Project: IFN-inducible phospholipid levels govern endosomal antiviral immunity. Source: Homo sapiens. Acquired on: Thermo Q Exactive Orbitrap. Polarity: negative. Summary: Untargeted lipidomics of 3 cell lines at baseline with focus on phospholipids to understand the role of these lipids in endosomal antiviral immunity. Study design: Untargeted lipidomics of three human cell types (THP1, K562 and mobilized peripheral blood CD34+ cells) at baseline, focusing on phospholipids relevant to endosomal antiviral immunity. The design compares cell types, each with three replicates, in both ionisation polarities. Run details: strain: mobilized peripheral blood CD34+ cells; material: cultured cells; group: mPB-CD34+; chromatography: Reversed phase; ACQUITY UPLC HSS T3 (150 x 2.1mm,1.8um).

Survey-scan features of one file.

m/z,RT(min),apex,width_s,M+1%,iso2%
255.248,16.67,5.3e3,9,-,-
164.083,16.69,1.5e4,10,-,-
522.952,16.71,4.1e3,35,-,-
193.098,16.72,3.8e3,54,-,-
469.031,16.73,4.1e3,19,-,-
1281.003,16.73,3.7e3,29,-,-
366.995,16.74,4.0e3,28,-,-
262.926,16.76,4.4e3,24,-,-
194.947,16.76,3.8e3,5,-,-
197.130,16.78,3.7e3,13,-,-
211.098,16.79,4.4e3,69,-,-
304.941,16.79,4.2e3,7,-,-
166.062,16.79,4.0e3,28,-,-
1380.995,16.82,5.0e3,8,-,-
150.067,16.84,2.1e4,11,-,-
155.046,16.88,4.5e3,14,-,-
150.067,16.97,2.0e4,4,-,-
